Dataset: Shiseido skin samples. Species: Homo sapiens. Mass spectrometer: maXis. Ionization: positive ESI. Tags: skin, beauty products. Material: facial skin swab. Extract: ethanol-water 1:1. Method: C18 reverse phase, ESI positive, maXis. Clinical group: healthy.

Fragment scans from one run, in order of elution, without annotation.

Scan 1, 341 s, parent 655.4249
103.074 54
117.091 100
129.089 32
147.102 71
216.131 31
221.149 27
260.918 26
295.195 32
368.862 30
369.259 26
466.823 27
609.148 27
633.379 27
653.312 36

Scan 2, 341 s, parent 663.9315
117.092 89
147.045 67
147.099 59
178.118 73
243.106 59
335.857 56
374.165 65
449.360 56
485.004 66
609.922 65
644.765 63
661.968 97
662.403 87
663.922 100

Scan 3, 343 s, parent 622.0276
89.059 18
103.073 28
117.091 33
133.084 18
173.095 13
196.954 14
287.950 18
357.159 15
391.356 13
466.287 13
601.374 13
619.376 14
620.421 21
622.025 100

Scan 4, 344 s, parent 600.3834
99.044 59
103.075 100
114.024 50
117.093 72
121.063 42
147.102 44
149.107 44
175.140 51
301.077 47
408.987 52
461.525 52
551.574 48
597.367 51
598.392 86

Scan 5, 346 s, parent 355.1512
85.102 5
142.938 6
149.132 5
172.938 4
183.101 4
190.951 4
255.093 5
331.197 4
334.015 6
335.864 4
338.910 6
352.922 5
353.305 6
355.154 100

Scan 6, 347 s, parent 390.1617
192.876 32
241.146 42
245.139 35
269.186 47
287.188 59
296.140 37
305.192 32
323.209 43
355.140 43
367.147 100
377.157 45
385.155 95
386.164 64
387.151 53

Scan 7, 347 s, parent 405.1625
252.169 44
269.174 43
294.117 42
303.162 48
356.187 38
367.150 69
368.164 40
369.147 74
373.043 51
385.164 100
387.150 55
397.184 40
403.285 48
405.158 77

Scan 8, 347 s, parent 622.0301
241.139 8
253.224 9
287.187 10
321.243 10
351.210 9
355.153 14
367.142 14
392.836 9
539.996 9
609.799 9
619.368 14
619.448 8
619.770 9
622.026 100

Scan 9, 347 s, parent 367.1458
225.154 7
241.146 24
243.162 6
261.174 15
263.209 7
270.182 7
287.191 48
288.197 12
305.196 19
306.220 7
323.209 9
349.140 6
350.138 10
367.146 100

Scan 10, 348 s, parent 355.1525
99.085 5
135.119 4
142.937 6
160.948 3
163.145 4
177.159 3
187.098 3
227.102 4
274.190 3
275.175 4
282.284 2
334.908 3
353.225 3
355.151 100

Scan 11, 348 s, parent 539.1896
101.058 6
183.103 6
193.091 6
195.099 6
205.139 5
385.162 6
395.487 6
417.150 6
451.502 6
459.319 8
502.776 5
503.049 6
536.500 6
539.189 100

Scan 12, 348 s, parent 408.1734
117.091 16
244.167 17
259.132 15
259.160 19
278.014 15
279.185 15
287.191 45
303.167 38
305.199 27
306.205 15
367.147 100
368.150 27
370.146 14
385.156 72

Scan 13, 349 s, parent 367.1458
137.096 7
225.153 14
241.143 9
243.156 8
259.163 10
261.181 12
262.181 10
269.179 10
279.187 12
287.189 36
305.199 37
349.142 10
365.141 11
367.146 100

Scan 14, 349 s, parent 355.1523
99.078 8
142.937 5
161.130 6
275.202 5
276.897 6
297.201 4
304.731 1
311.185 7
319.190 8
319.228 4
335.163 8
353.164 9
353.227 20
355.151 100

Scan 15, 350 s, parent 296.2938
121.102 10
135.114 13
147.047 13
176.134 12
212.909 3
244.122 16
265.190 16
266.952 11
281.048 4
296.293 100

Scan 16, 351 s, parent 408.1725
101.029 33
110.072 37
143.035 37
145.051 26
287.188 35
297.896 30
303.154 35
305.200 30
349.134 35
367.141 100
373.137 34
385.158 78
386.156 26
403.158 34

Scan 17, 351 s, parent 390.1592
139.120 50
249.100 55
254.256 41
259.158 49
262.174 41
268.129 49
271.929 45
293.204 50
300.901 55
303.831 62
318.957 49
367.150 100
367.879 42
385.163 88

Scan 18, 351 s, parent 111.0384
88.026 99
91.021 13
97.029 100

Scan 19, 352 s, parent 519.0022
133.088 42
177.119 34
270.111 22
304.875 20
346.865 21
358.214 20
393.228 20
415.759 21
498.487 40
502.154 19
507.497 100
507.998 28
517.328 48
517.396 35

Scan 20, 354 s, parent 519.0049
93.069 12
168.980 11
247.211 11
359.861 13
377.881 11
395.483 13
398.938 13
459.246 19
498.491 21
507.497 61
511.021 11
516.789 12
517.335 100
517.396 21

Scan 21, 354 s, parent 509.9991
121.094 39
230.143 43
304.918 38
339.968 48
405.170 39
442.979 40
450.307 40
462.298 46
478.322 39
480.470 42
480.982 55
498.501 74
505.265 39
507.497 100

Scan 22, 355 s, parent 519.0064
227.113 11
263.062 10
317.186 10
376.187 11
402.842 11
459.237 11
474.195 11
489.438 12
489.825 10
498.487 27
499.501 13
507.488 35
517.333 100
517.385 12

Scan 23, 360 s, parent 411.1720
225.150 9
243.162 7
259.157 9
261.172 13
279.180 7
287.191 16
305.203 9
313.208 10
331.216 50
332.221 9
349.229 10
393.157 16
393.200 5
411.171 100

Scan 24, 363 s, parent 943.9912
89.056 8
309.280 7
443.202 13
486.082 12
517.373 8
576.063 7
633.405 8
644.077 8
682.833 8
716.677 10
940.582 9
940.884 14
940.956 8
943.997 100

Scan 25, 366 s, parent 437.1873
241.145 8
243.164 15
260.158 9
261.172 13
287.190 15
331.213 24
341.270 17
349.221 9
357.237 20
375.240 42
376.245 11
419.172 16
421.226 10
437.189 100

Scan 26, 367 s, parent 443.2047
89.062 2
133.086 6
185.112 2
195.124 14
276.999 2
363.249 2
363.311 33
364.312 12
401.169 2
419.173 2
437.171 2
437.208 2
441.180 4
443.206 100

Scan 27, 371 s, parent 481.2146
233.068 2
241.146 3
243.164 4
261.174 3
287.189 4
305.197 3
331.215 2
375.243 5
376.245 2
401.259 9
402.262 3
419.268 8
420.276 3
481.214 100

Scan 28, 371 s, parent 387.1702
172.941 9
190.953 34
227.197 8
272.191 7
333.147 19
334.146 7
351.153 23
369.118 7
369.162 100
369.294 10
370.160 8
371.168 11
385.281 11
387.171 99

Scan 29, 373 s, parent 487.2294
177.111 9
209.052 6
221.118 6
223.114 6
227.199 10
239.151 28
291.179 11
309.874 7
317.062 6
368.312 14
407.337 100
407.393 6
408.337 19
487.231 88

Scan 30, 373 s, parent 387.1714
113.064 11
135.056 14
172.936 12
190.958 32
263.084 11
298.884 13
333.148 24
351.142 21
360.863 11
368.877 13
369.161 100
370.165 25
385.292 16
387.170 69

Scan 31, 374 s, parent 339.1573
97.106 15
168.114 22
233.093 14
261.142 16
292.924 9
296.256 12
296.297 18
309.023 14
310.828 10
318.945 16
321.253 11
337.100 12
337.247 14
339.159 100

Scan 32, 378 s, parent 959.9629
162.067 46
215.129 43
219.146 42
255.163 36
430.754 54
481.224 39
575.289 49
613.289 36
662.604 49
673.871 45
763.405 50
784.089 36
957.598 44
959.960 100

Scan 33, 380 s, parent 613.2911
189.043 3
207.051 2
233.071 6
251.080 7
277.098 4
331.215 4
357.233 3
375.230 3
445.279 5
489.305 3
491.312 2
533.332 12
591.813 3
613.292 100

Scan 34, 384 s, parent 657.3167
121.065 8
233.068 12
251.079 10
265.165 7
267.176 8
277.093 9
309.276 7
489.294 11
533.337 15
561.398 97
562.402 45
577.368 12
648.905 7
657.317 100

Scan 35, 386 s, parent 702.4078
117.091 17
177.112 32
281.243 27
297.170 24
381.867 17
489.255 15
531.825 16
565.259 14
577.406 16
605.427 100
606.428 31
646.439 15
675.912 17
699.432 14

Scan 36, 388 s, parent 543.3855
89.060 5
117.100 2
133.085 10
144.073 3
177.110 4
199.126 3
213.221 2
256.237 2
257.250 3
259.088 2
305.156 2
366.266 2
541.790 2
543.386 100

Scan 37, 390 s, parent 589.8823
147.110 11
162.074 7
227.202 100
228.204 22
237.174 8
253.220 8
302.911 9
309.195 8
327.212 9
496.973 10
524.184 9
537.331 7
587.401 13
589.881 18

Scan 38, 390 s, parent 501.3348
89.059 54
164.059 12
177.117 12
203.082 14
232.129 15
243.156 13
277.816 13
322.193 16
342.170 16
468.288 14
468.796 20
472.301 15
476.276 21
501.335 100

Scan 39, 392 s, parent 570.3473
103.074 22
217.127 11
227.200 83
255.232 14
267.166 15
283.157 18
303.185 25
454.282 10
553.435 13
567.333 11
567.394 30
567.876 10
568.375 9
570.349 100

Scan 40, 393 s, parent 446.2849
89.060 6
127.148 9
169.197 5
177.113 7
221.132 5
258.250 5
325.231 5
328.157 6
359.209 4
363.006 6
387.209 6
435.290 9
443.779 11
446.287 100

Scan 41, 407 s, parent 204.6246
91.051 37
103.025 13
131.004 28
135.113 31
149.012 22
149.134 29
163.124 42
163.141 24
167.025 62
168.155 4
181.177 24
188.074 41
202.122 100
203.123 23

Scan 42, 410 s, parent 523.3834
145.118 8
147.100 8
217.178 7
227.200 100
228.204 11
253.229 4
269.253 5
281.248 4
325.266 4
417.262 4
445.676 5
498.496 8
507.494 4
507.998 5

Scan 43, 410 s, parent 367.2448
98.920 12
161.101 13
211.065 8
235.055 2
272.176 8
306.932 3
308.905 10
309.278 7
324.325 6
365.204 4
367.243 100

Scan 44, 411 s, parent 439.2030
253.191 8
269.182 20
287.187 10
289.204 7
307.214 14
315.218 22
323.193 7
327.390 9
341.243 12
359.246 39
421.198 53
421.296 6
422.198 6
439.206 100

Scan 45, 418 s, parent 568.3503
89.059 7
166.086 8
188.103 7
269.249 8
281.246 40
282.248 15
315.108 7
439.267 7
529.367 6
565.363 12
565.443 7
565.882 6
566.362 8
568.353 100

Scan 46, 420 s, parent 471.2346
119.052 1
142.938 3
161.130 1
177.125 1
207.133 1
245.159 1
319.117 1
372.161 1
391.280 3
391.347 2
392.336 1
393.345 1
469.306 2
471.237 100

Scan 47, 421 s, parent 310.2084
170.125 7
185.153 6
199.059 4
201.076 5
202.123 4
229.140 6
233.064 5
233.894 4
237.099 7
274.181 23
275.128 5
291.157 5
301.698 5
310.208 100

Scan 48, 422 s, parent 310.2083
160.055 3
202.116 8
223.088 3
237.149 8
238.107 7
238.144 6
263.883 4
265.173 3
274.179 28
275.899 4
277.127 3
290.133 5
291.150 7
310.210 100

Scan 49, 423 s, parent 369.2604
149.132 12
153.126 18
212.924 13
233.072 14
307.265 19
312.129 14
315.163 13
324.324 23
335.116 15
350.318 12
353.098 18
367.201 15
367.279 14
369.258 100

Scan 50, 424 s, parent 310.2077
166.091 5
193.174 4
207.069 5
229.150 5
237.140 5
238.155 10
244.210 4
270.919 4
274.180 32
275.187 4
277.127 4
278.145 3
308.267 4
310.210 100

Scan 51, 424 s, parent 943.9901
109.098 13
149.027 13
259.121 21
289.107 15
344.877 15
489.320 13
515.271 15
599.100 14
601.277 15
896.231 13
939.584 29
940.581 33
941.596 16
943.990 100

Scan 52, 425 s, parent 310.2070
141.162 5
149.012 5
192.108 5
205.193 3
219.085 4
238.149 12
241.090 6
272.118 4
274.180 5
275.136 3
277.130 3
290.892 3
291.142 4
310.209 100

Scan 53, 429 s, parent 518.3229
103.074 11
211.207 9
239.150 7
255.232 95
256.239 25
435.364 23
436.368 15
450.263 9
515.263 10
515.317 6
515.350 11
515.844 9
516.262 6
518.323 100

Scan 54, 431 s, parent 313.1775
192.996 6
198.077 6
231.083 8
259.118 4
270.282 6
293.157 4
295.183 7
297.276 3
310.664 2
310.763 4
311.191 18
313.178 100

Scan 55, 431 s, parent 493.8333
95.084 7
177.089 7
177.108 11
181.080 8
213.181 8
217.124 7
219.169 9
224.164 8
247.116 9
255.232 100
256.235 29
413.308 9
452.309 8
491.319 8

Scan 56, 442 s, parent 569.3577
140.072 6
191.104 6
199.152 7
221.137 7
283.261 51
284.267 16
325.272 8
340.219 6
355.070 7
417.275 6
566.341 8
566.883 11
567.394 6
569.353 100

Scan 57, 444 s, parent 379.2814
127.149 12
155.085 12
171.003 12
185.120 4
208.210 15
313.218 16
338.829 13
353.002 6
375.906 15
377.246 19
379.277 100

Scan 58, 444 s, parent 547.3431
85.103 26
191.029 20
245.951 24
283.262 58
353.258 20
370.988 22
374.107 19
401.152 22
407.231 26
450.803 33
536.856 19
544.836 23
545.380 38
547.351 100

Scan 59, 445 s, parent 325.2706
130.015 4
137.136 3
153.094 3
219.059 3
267.278 3
282.092 2
299.257 2
309.975 4
325.271 100

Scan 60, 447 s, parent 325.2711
258.861 9
277.904 11
299.118 7
315.040 5
323.297 10
325.271 100

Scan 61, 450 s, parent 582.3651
173.127 13
189.111 10
281.962 10
306.815 10
309.283 32
326.828 10
437.237 9
447.320 9
510.300 10
525.850 9
565.436 13
579.388 33
580.395 14
582.359 100

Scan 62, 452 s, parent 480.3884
103.077 4
147.106 4
255.232 100
256.236 21
480.391 27

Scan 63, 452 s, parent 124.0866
123.090 15
124.089 100

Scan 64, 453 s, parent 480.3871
104.080 6
109.098 8
147.128 9
198.024 8
255.234 100
256.235 19
257.269 9
263.078 9
386.842 6
391.282 6
403.872 6
431.669 9
436.294 8
480.390 57

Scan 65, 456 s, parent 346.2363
99.117 5
202.122 5
205.077 5
209.125 11
230.937 5
258.111 6
269.247 26
270.255 11
274.179 19
289.124 8
310.208 25
310.704 11
327.206 5
346.238 100

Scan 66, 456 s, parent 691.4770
89.059 5
203.987 4
278.194 5
283.276 5
309.289 5
311.301 4
319.104 4
331.162 5
388.469 5
643.392 4
646.055 5
689.437 7
689.488 11
691.475 100

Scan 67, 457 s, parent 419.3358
181.121 20
183.174 43
189.127 14
223.071 25
241.080 17
255.228 100
255.282 23
256.101 12
256.232 39
270.096 19
404.332 24

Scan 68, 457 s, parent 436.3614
89.051 14
177.090 12
200.861 12
235.128 12
240.234 14
246.963 11
255.230 100
283.091 11
283.262 16
370.234 14
372.340 16
374.196 10
399.323 11
436.364 10

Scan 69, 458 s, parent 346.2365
137.074 5
202.119 8
211.205 5
229.144 21
237.107 13
237.142 6
238.146 7
269.249 45
274.174 21
291.149 7
310.222 19
310.720 8
328.197 6
346.239 100

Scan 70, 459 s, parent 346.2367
182.102 12
202.122 22
209.127 25
217.129 14
229.142 20
238.157 32
269.251 54
274.185 13
278.892 11
283.257 31
310.205 42
344.178 10
344.323 12
346.234 100

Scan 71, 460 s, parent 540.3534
89.060 5
133.085 7
177.112 7
197.108 5
232.132 4
261.129 4
283.264 8
303.140 5
417.746 5
463.258 4
483.262 4
537.345 5
537.852 5
540.359 100

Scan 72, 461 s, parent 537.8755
97.101 37
134.087 30
210.114 53
225.256 37
261.105 31
350.963 36
391.865 33
397.251 37
410.751 44
414.757 35
417.245 100
420.209 33
425.221 33
435.224 29

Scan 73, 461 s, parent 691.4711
162.991 10
177.130 9
222.086 9
311.295 8
334.006 10
363.178 9
371.223 13
383.227 10
415.240 7
423.339 10
557.087 9
680.845 8
689.485 43
691.476 100

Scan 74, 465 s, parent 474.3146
95.049 10
147.103 8
156.889 8
169.196 9
217.192 11
227.055 8
273.103 8
277.178 8
316.069 9
352.206 10
361.168 9
393.212 8
437.310 9
474.318 100

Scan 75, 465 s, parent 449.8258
89.055 42
127.149 72
133.085 100
153.158 38
155.173 46
233.070 93
261.145 39
268.217 42
318.198 58
330.191 79
363.243 39
407.169 64
437.239 98
438.233 43

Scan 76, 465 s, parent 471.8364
91.056 83
133.090 58
189.176 74
197.095 69
201.066 67
206.208 100
215.123 81
225.164 63
239.180 90
314.161 85
351.201 64
353.271 77
451.344 96
469.356 100

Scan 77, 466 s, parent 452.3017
111.115 10
133.064 15
133.085 10
163.076 11
276.807 16
309.053 10
350.112 10
378.218 11
383.210 11
391.339 14
419.229 10
427.285 14
450.168 14
452.306 100

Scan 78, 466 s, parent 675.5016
603.440 5
645.452 7
646.454 2
673.486 53
675.503 100

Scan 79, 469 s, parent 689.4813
133.085 1
265.244 1
279.229 1
305.161 1
311.294 7
330.232 1
332.889 1
405.210 1
411.272 1
427.139 1
523.146 1
540.623 1
652.237 1
689.483 100

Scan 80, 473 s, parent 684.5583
134.093 9
145.124 21
163.127 16
217.183 20
235.185 10
289.238 42
290.236 9
307.248 11
361.290 26
364.312 9
667.538 88
668.543 19
669.539 8
684.563 100

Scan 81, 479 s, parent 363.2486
80.948 9
161.001 7
162.906 3
226.955 6
226.970 7
250.883 7
251.123 12
252.126 2
301.126 2
363.250 100

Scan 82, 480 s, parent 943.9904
177.110 9
277.193 9
284.814 8
299.198 10
311.286 9
375.212 7
414.307 7
416.800 8
445.795 10
808.537 8
846.535 9
863.067 13
865.431 11
943.989 100

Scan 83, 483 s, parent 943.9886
117.093 11
118.097 8
176.097 8
355.064 7
499.977 6
551.357 6
607.409 8
647.411 6
737.522 7
747.565 10
790.318 7
828.688 10
936.575 6
943.993 100

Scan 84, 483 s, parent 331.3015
83.063 19
97.050 13
105.031 9
117.074 15
127.090 16
167.094 23
203.045 20
232.901 12
235.198 14
265.889 13
279.232 19
290.221 21
311.284 11
331.303 100

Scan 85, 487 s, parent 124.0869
107.064 5
124.088 100

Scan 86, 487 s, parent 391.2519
162.015 26
175.032 36
203.101 31
219.054 25
238.137 36
239.127 35
247.034 27
273.162 31
275.160 31
297.278 36
310.184 32
318.689 30
350.175 27
391.250 100

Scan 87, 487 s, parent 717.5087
133.120 49
175.138 62
240.936 44
262.055 42
285.269 40
429.197 41
585.445 86
626.571 43
657.492 100
659.505 39
695.950 46
704.430 60
713.278 65
715.512 45

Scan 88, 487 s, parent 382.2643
233.114 13
259.248 14
265.175 11
294.151 15
295.149 11
312.918 13
313.177 9
336.105 12
339.345 14
346.236 34
365.323 12
366.350 15
380.320 13
382.263 100

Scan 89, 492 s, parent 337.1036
141.164 16
241.991 6
249.251 15
311.882 21
317.211 14
335.300 22
337.103 100

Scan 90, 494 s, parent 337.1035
141.073 26
142.953 23
146.101 26
184.886 19
192.125 26
256.258 11
299.848 18
302.843 21
306.915 27
329.896 22
333.234 18
335.271 14
335.417 12
337.107 100

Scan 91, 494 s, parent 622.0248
141.073 58
289.939 73
316.976 56
321.276 100
331.963 60
389.225 74
457.975 76
475.992 80
540.005 78
558.042 57
578.964 87
601.736 63
619.480 52
620.452 53
